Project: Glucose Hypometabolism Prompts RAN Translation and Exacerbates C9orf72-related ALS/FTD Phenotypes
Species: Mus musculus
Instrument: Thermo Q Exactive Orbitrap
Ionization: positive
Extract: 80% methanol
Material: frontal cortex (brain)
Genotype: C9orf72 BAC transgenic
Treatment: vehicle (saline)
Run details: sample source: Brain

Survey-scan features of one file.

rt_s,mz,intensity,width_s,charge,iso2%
658,536.163,6.3e4,7,-,-
658,315.157,2.7e4,13,-,-
659,175.082,3.0e5,13,-,-
659,336.138,2.1e5,10,-,-
659,89.059,7.6e4,52,-,-
659,138.091,7.1e4,10,-,-
659,165.113,6.9e4,12,-,-
659,184.107,6.8e4,10,-,-
659,288.074,4.5e4,10,-,-
660,215.102,2.9e5,12,-,-
660,677.133,1.0e5,14,-,-
660,233.125,1.0e5,10,-,-
660,133.105,6.3e4,12,-,-
660,173.128,4.9e4,11,-,-
660,200.022,3.1e4,13,-,-
660,150.055,2.6e4,10,-,-
661,219.097,2.1e5,13,-,-
661,213.123,6.1e4,17,-,-
661,193.143,5.4e4,8,-,-
661,327.007,5.3e4,14,-,-
661,962.234,2.4e4,11,-,-
663,76.075,1.7e5,20,-,-
663,366.143,1.0e5,11,-,-
663,239.138,8.2e4,12,-,-
663,152.070,7.8e4,12,-,-
663,126.102,5.0e4,5,-,-
663,174.128,4.5e4,6,-,-
663,76.020,3.9e4,12,-,-
663,120.055,3.8e4,20,-,-
663,412.111,2.7e4,7,-,-
663,126.066,2.6e4,14,-,-
663,230.139,2.6e4,8,-,-
663,182.031,2.0e4,6,-,-
664,77.021,2.1e5,14,-,-
664,513.137,1.8e5,14,-,-
664,245.058,1.1e5,13,-,-
664,241.048,1.1e5,46,-,-
664,142.032,8.8e4,8,-,-
664,151.086,4.7e4,7,-,-
664,314.950,3.8e4,10,-,-
664,199.038,2.7e4,7,-,-
664,152.081,2.4e4,5,-,-
665,76.021,1.5e5,11,-,-
665,270.099,6.8e4,10,-,-
665,922.252,6.8e4,8,-,-
665,129.102,6.4e4,13,-,-
665,198.168,5.7e4,14,-,-
665,290.267,5.0e4,7,-,-
665,132.082,4.9e4,6,-,-
665,132.065,4.3e4,7,-,-
665,341.026,2.6e4,11,-,-
666,162.021,1.9e5,12,-,-
666,389.343,1.0e5,12,-,-
666,400.242,8.2e4,16,-,-
666,77.272,1.8e4,6,-,-
667,291.064,1.6e5,12,-,-
667,490.223,6.0e4,7,-,-
667,157.097,5.7e4,32,-,-
667,405.197,5.7e4,10,-,-
667,185.114,4.9e4,8,-,-
667,124.075,4.7e4,16,-,-
667,168.065,4.4e4,11,-,-
667,120.101,3.7e4,8,-,-
667,128.081,2.8e4,13,-,-
667,97.039,2.4e4,11,-,-
667,144.101,2.3e4,5,-,-
669,391.282,1.2e5,55,-,-
669,386.066,8.5e4,8,-,-
669,313.113,7.8e4,7,-,-
669,72.081,5.6e4,13,-,-
669,329.004,5.0e4,12,-,-
669,241.153,5.0e4,12,-,-
669,88.112,5.0e4,14,-,-
669,225.071,4.4e4,10,-,-
669,125.107,2.4e4,6,-,-
670,155.081,8.5e4,13,-,-
670,247.128,8.1e4,7,-,-
670,384.149,8.0e4,10,-,-
670,290.170,7.0e4,7,-,-
670,659.136,6.9e4,7,-,-
670,493.089,3.1e4,14,-,-
671,175.071,1.7e5,7,-,-
671,352.053,1.5e5,14,-,-
671,139.050,7.1e4,7,-,-
672,247.093,3.0e5,27,-,-
672,148.096,1.5e5,432,-,-
672,219.133,1.2e5,9,-,-
672,345.104,1.1e5,11,-,-
672,191.102,1.0e5,12,-,-
672,173.091,8.7e4,8,-,-
672,75.100,2.4e4,11,-,-
673,148.106,2.7e5,12,-,-
673,148.040,2.6e5,7,-,-
673,226.037,1.8e5,15,-,-
673,249.107,1.4e5,7,-,-
673,282.117,1.3e5,12,-,-
673,206.151,1.1e5,7,-,-
673,102.091,9.5e4,6,-,-
673,135.055,8.8e4,6,-,-
673,296.116,8.4e4,7,-,-
674,185.164,1.4e5,397,-,-
674,317.082,1.0e5,12,-,-
674,268.059,4.6e4,15,-,-
674,530.269,3.8e4,7,-,-
676,333.059,1.4e5,8,-,-
676,85.028,1.2e5,13,-,-
676,166.086,1.1e5,346,-,-
676,104.072,4.5e4,11,-,-
676,298.955,3.7e4,11,-,-
676,82.065,3.6e4,7,-,-
677,192.023,2.9e5,15,-,-
677,131.047,2.5e5,12,-,-
677,130.042,1.8e5,9,-,-
677,159.157,1.3e5,43,-,-
677,130.057,1.0e5,12,-,-
677,394.148,9.2e4,8,-,-
677,293.083,4.8e4,13,-,-
677,466.123,3.8e4,6,-,-
678,170.042,2.6e5,15,-,-
678,159.112,1.5e5,396,-,-
678,347.227,1.3e5,13,-,-
678,158.117,9.7e4,385,-,-
678,75.031,8.9e4,8,-,-
678,130.039,5.4e4,6,-,-
678,480.111,4.2e4,12,-,-
679,194.084,3.0e5,78,-,-
679,130.056,1.6e5,13,-,-
679,479.129,1.3e5,8,-,-
679,508.108,1.1e5,5,-,-
679,383.037,1.1e5,11,-,-
679,177.039,1.0e5,8,-,-
680,130.045,2.1e5,5,-,-
680,112.050,1.0e5,11,-,-
680,136.075,8.8e4,18,-,-
680,141.065,8.2e4,384,-,-
681,148.085,2.2e5,14,-,-
681,138.074,1.6e5,17,-,-
681,232.081,1.1e5,13,-,-
681,148.099,1.1e5,18,-,-
681,80.049,8.5e4,170,-,-
681,383.216,2.9e4,9,-,-
683,279.154,2.3e5,25,-,-
683,185.091,2.0e5,11,-,-
683,326.094,1.9e5,12,-,-
683,158.096,1.7e5,399,-,-
683,451.165,1.6e5,8,-,-
683,345.082,1.1e5,11,-,-
683,219.994,9.9e4,14,-,-
683,306.128,7.0e4,8,-,-
683,291.154,5.6e4,7,-,-
683,140.082,3.9e4,9,-,-
683,257.148,3.0e4,9,-,-
683,380.971,2.2e4,5,-,-
684,206.048,9.8e4,8,-,-
684,98.060,9.2e4,12,-,-
684,184.057,7.7e4,6,-,-
684,142.086,6.3e4,18,-,-
684,226.068,5.4e4,7,-,-
684,122.060,5.0e4,106,-,-
685,139.050,6.9e4,375,-,-
685,120.080,6.6e4,8,-,-
685,169.079,5.9e4,370,-,-
685,309.128,5.5e4,11,-,-
685,140.001,4.5e4,36,-,-
685,97.039,4.3e4,17,-,-
685,522.201,2.2e4,8,-,-
686,232.139,9.1e4,17,-,-
686,135.055,5.1e4,9,-,-
686,395.160,5.0e4,8,-,-
686,460.192,4.8e4,11,-,-
686,134.081,4.6e4,12,-,-
686,305.116,4.5e4,11,-,-
686,610.181,4.4e4,19,-,-
686,297.107,3.8e4,12,-,-
687,768.119,2.7e5,13,1,-
687,178.008,1.8e5,12,-,-
687,318.201,1.7e5,12,-,-
687,323.100,1.4e5,20,-,-
687,163.053,9.6e4,8,-,-
687,218.113,7.7e4,20,-,-
687,176.102,5.9e4,20,-,-
687,400.145,5.7e4,6,-,-
687,156.101,5.0e4,8,-,-
687,291.129,4.6e4,8,-,-
687,790.100,3.9e4,7,-,-
687,94.065,2.7e4,9,-,-
687,227.060,2.7e4,12,-,-
687,319.043,2.6e4,6,-,-
689,273.118,1.9e5,12,-,-
689,281.097,1.3e5,11,-,-
689,166.097,1.2e5,311,-,-
689,126.127,1.2e5,373,-,-
689,345.139,1.1e5,11,-,-
689,177.032,1.1e5,20,-,-
689,117.037,9.9e4,10,-,-
689,199.180,9.8e4,156,-,-
689,431.071,8.5e4,9,-,-
689,201.086,6.7e4,10,-,-
689,245.058,5.8e4,23,-,-
689,127.061,5.2e4,7,-,-
